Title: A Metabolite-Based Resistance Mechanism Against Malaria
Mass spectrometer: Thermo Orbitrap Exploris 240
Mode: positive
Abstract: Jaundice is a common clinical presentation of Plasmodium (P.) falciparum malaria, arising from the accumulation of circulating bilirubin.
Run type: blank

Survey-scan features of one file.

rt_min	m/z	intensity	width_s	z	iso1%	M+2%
17.50	332.879	1.2e4	16	-	-	-
17.50	664.456	1.2e4	6	-	-	-
17.50	375.305	1.1e4	31	-	-	-
17.52	238.201	2.5e4	159	-	-	-
17.52	141.138	1.9e4	33	-	-	-
17.52	96.081	1.1e4	28	-	-	-
17.52	172.106	1.1e4	22	-	-	-
17.52	213.159	1.0e4	6	-	-	-
17.52	502.347	9.8e3	5	-	-	-
17.53	89.107	2.1e4	58	-	-	-
17.53	101.107	1.5e4	26	-	-	-
17.53	189.052	1.3e4	5	-	-	-
17.53	144.065	1.2e4	36	-	-	-
17.55	230.175	1.2e4	7	-	-	-
17.55	332.317	1.1e4	9	-	-	-
17.55	304.175	1.0e4	8	-	-	-
17.55	376.269	1.0e4	21	-	-	-
17.56	143.154	5.4e4	30	-	-	-
17.56	834.238	1.4e4	26	-	-	-
17.56	89.079	1.4e4	53	-	-	-
17.56	833.239	1.3e4	37	-	-	-
17.56	186.196	1.2e4	22	-	-	-
17.58	144.102	1.3e4	28	-	-	-
17.58	139.086	1.1e4	5	-	-	-
17.58	177.113	9.8e3	7	-	-	-
17.59	156.149	3.5e4	30	-	-	-
17.59	210.196	2.4e4	47	-	-	-
17.59	158.165	1.8e4	26	-	-	-
17.59	140.126	1.8e4	32	-	-	-
17.59	258.206	1.1e4	38	-	-	-
17.59	327.008	1.1e4	32	-	-	-
17.61	212.212	1.5e4	31	-	-	-
17.61	351.843	1.1e4	26	-	-	-
17.62	157.133	6.8e4	112	-	-	-
17.62	145.170	2.0e4	29	-	-	-
17.62	261.130	1.2e4	27	-	-	-
17.62	274.257	1.2e4	36	-	-	-
17.62	571.460	1.0e4	5	-	-	-
17.64	116.126	2.1e4	33	-	-	-
17.64	74.088	1.5e4	32	-	-	-
17.64	417.376	1.5e4	28	-	-	-
17.64	173.201	1.3e4	15	-	-	-
17.64	202.915	9.8e3	23	-	-	-
17.65	84.064	1.1e4	6	-	-	-
17.67	75.093	3.4e4	43	-	-	-
17.67	280.096	1.1e4	36	-	-	-
17.67	106.086	1.1e4	22	-	-	-
17.67	132.065	9.9e3	27	-	-	-
17.67	171.185	9.9e3	5	-	-	-
17.68	168.157	1.3e4	29	-	-	-
17.68	238.907	1.3e4	29	-	-	-
17.68	280.211	1.2e4	47	-	-	-
17.68	124.058	1.1e4	36	-	-	-
17.68	342.300	9.6e3	44	-	-	-
17.70	183.149	1.8e4	52	-	-	-
17.70	367.268	1.0e4	16	-	-	-
17.70	127.123	1.0e4	21	-	-	-
17.71	384.310	1.6e4	106	-	-	-
17.71	172.169	1.2e4	7	-	-	-
17.73	686.199	1.2e4	67	-	-	-
17.73	163.123	1.0e4	25	-	-	-
17.75	185.184	1.4e4	30	-	-	-
17.75	75.102	1.1e4	4	-	-	-
17.76	332.343	1.2e4	20	-	-	-
17.76	178.035	1.0e4	30	-	-	-
17.78	342.212	1.3e4	24	-	-	-
17.79	332.343	1.2e4	10	-	-	-
17.81	177.113	1.0e4	18	-	-	-
17.84	169.097	1.1e4	44	-	-	-
17.88	345.231	9.9e3	33	-	-	-
17.88	277.104	9.7e3	10	-	-	-
17.91	258.170	1.0e4	16	-	-	-
17.96	394.342	1.0e4	5	-	-	-
17.99	300.180	1.1e4	13	-	-	-
18.04	312.253	1.1e4	47	-	-	-
18.08	233.913	1.1e4	7	-	-	-
18.11	546.373	1.3e4	10	-	-	-
18.11	388.341	1.0e4	26	-	-	-
18.11	124.075	9.9e3	8	-	-	-
18.15	74.099	1.4e4	9	-	-	-
18.15	284.910	1.0e4	28	-	-	-
18.18	77.042	1.0e4	36	-	-	-
18.18	215.983	1.0e4	23	-	-	-
18.19	124.058	1.0e4	7	-	-	-
18.19	177.113	1.0e4	15	-	-	-
18.19	358.222	9.8e3	6	-	-	-
18.21	253.164	1.1e4	6	-	-	-
18.22	402.233	9.8e3	6	-	-	-
18.24	280.096	9.8e3	7	-	-	-
18.25	329.005	1.2e4	78	-	-	-
18.25	260.126	1.0e4	18	-	-	-
18.28	109.101	1.0e4	15	-	-	-
18.30	500.379	1.1e4	18	-	-	-
18.32	158.165	1.2e4	37	-	-	-
18.32	298.222	1.1e4	11	-	-	-
18.32	119.089	1.1e4	6	-	-	-
18.35	252.188	1.6e4	61	-	-	-
18.36	286.201	1.2e4	34	-	-	-
18.36	433.283	1.1e4	15	-	-	-
18.38	332.342	1.4e4	40	-	-	-
18.39	227.127	1.2e4	58	-	-	-
18.39	101.059	1.1e4	9	-	-	-
18.39	186.112	9.7e3	25	-	-	-
18.41	162.907	1.9e4	84	-	-	-
18.42	96.922	1.2e4	69	-	-	-
18.44	736.541	1.0e4	23	-	-	-
18.44	833.239	1.0e4	14	-	-	-
18.44	524.862	9.7e3	14	-	-	-
18.45	348.201	1.2e4	56	-	-	-
18.47	332.343	1.8e4	67	-	-	-
18.48	333.299	1.1e4	52	-	-	-
18.50	124.075	1.3e4	5	-	-	-
18.50	330.191	1.0e4	11	-	-	-
18.50	410.347	9.9e3	23	-	-	-
18.51	394.342	1.3e4	30	-	-	-
18.51	327.381	1.2e4	9	-	-	-
18.51	119.089	1.1e4	8	-	-	-
18.51	360.201	1.1e4	10	-	-	-
18.55	332.320	1.4e4	6	-	-	-
18.55	210.112	1.3e4	20	-	-	-
18.55	502.849	1.3e4	16	-	-	-
18.55	187.984	1.1e4	18	-	-	-
18.55	145.133	1.0e4	4	-	-	-
18.55	89.079	1.0e4	28	-	-	-
18.56	702.534	1.1e4	20	-	-	-
18.58	328.196	1.1e4	9	-	-	-
18.58	173.128	1.1e4	10	-	-	-
18.58	262.073	1.1e4	17	-	-	-
18.58	209.201	1.0e4	27	-	-	-
18.59	396.331	1.6e4	98	-	-	-
18.59	274.165	1.2e4	11	-	-	-
18.59	412.290	1.1e4	6	-	-	-
18.61	367.268	1.3e4	51	-	-	-
18.61	480.425	1.1e4	17	-	-	-
18.61	498.399	1.1e4	45	-	-	-
18.62	322.222	1.0e4	14	-	-	-
18.64	568.386	1.4e4	5	-	-	-
18.64	213.159	1.1e4	12	-	-	-
18.64	274.201	1.1e4	27	-	-	-
18.64	229.271	1.0e4	33	-	-	-
18.65	421.335	1.0e4	33	-	-	-
18.65	450.305	9.9e3	11	-	-	-
18.67	258.206	1.2e4	24	-	-	-
18.67	265.164	1.2e4	29	-	-	-
18.68	332.343	2.1e4	59	-	-	-
18.68	124.075	1.1e4	12	-	-	-
18.68	453.324	1.0e4	6	-	-	-
18.68	372.347	1.0e4	22	-	-	-
18.70	215.175	1.2e4	19	-	-	-
18.70	163.133	1.2e4	26	-	-	-
18.71	389.300	1.2e4	34	-	-	-
18.71	284.331	1.1e4	21	-	-	-
18.71	312.201	1.1e4	39	-	-	-
18.71	338.217	1.0e4	29	-	-	-
18.73	686.200	1.1e4	10	-	-	-
18.73	446.274	1.0e4	13	-	-	-
18.73	254.196	9.7e3	22	-	-	-
18.74	350.253	1.4e4	34	-	-	-
18.74	372.274	1.4e4	46	-	-	-
18.74	286.201	1.2e4	18	-	-	-
18.74	370.294	1.2e4	39	-	-	-
18.74	140.126	1.1e4	15	-	-	-
18.74	186.148	1.1e4	16	-	-	-
18.74	378.321	1.1e4	21	-	-	-
18.76	326.217	1.4e4	15	-	-	-
18.76	351.329	1.3e4	104	-	-	-
18.76	402.233	9.7e3	15	-	-	-
18.76	484.383	9.7e3	16	-	-	-
18.77	228.159	1.2e4	7	-	-	-
18.77	399.250	1.1e4	51	-	-	-
18.77	702.534	1.1e4	10	-	-	-
18.79	440.357	1.4e4	80	-	-	-
18.81	394.343	1.3e4	21	-	-	-
18.81	688.519	1.3e4	36	-	-	-
18.81	430.279	1.2e4	8	-	-	-
18.81	601.470	1.2e4	17	-	-	-
18.81	210.134	1.0e4	12	-	-	-
18.82	402.321	1.3e4	37	-	-	-
18.82	412.290	1.1e4	17	-	-	-
18.82	145.170	1.1e4	11	-	-	-
18.82	330.191	1.0e4	5	-	-	-
18.84	210.112	1.3e4	61	-	-	-
18.84	480.425	1.1e4	14	-	-	-
18.84	229.191	1.0e4	28	-	-	-
18.85	418.243	1.2e4	51	-	-	-
18.85	158.117	1.2e4	21	-	-	-
18.87	433.283	1.5e4	69	-	-	-
18.87	184.133	1.2e4	5	-	-	-
18.87	484.347	1.1e4	6	-	-	-
18.87	378.321	1.0e4	5	-	-	-
18.87	262.073	1.0e4	17	-	-	-
18.87	327.201	1.0e4	10	-	-	-
18.88	332.317	2.2e4	57	-	-	-
18.88	151.035	1.4e4	21	-	-	-
18.88	287.146	1.0e4	12	-	-	-
18.90	284.910	1.3e4	59	-	-	-
18.90	438.342	1.2e4	28	-	-	-
18.90	274.165	1.2e4	12	-	-	-
18.90	329.005	1.1e4	10	-	-	-
18.91	328.196	1.1e4	22	-	-	-
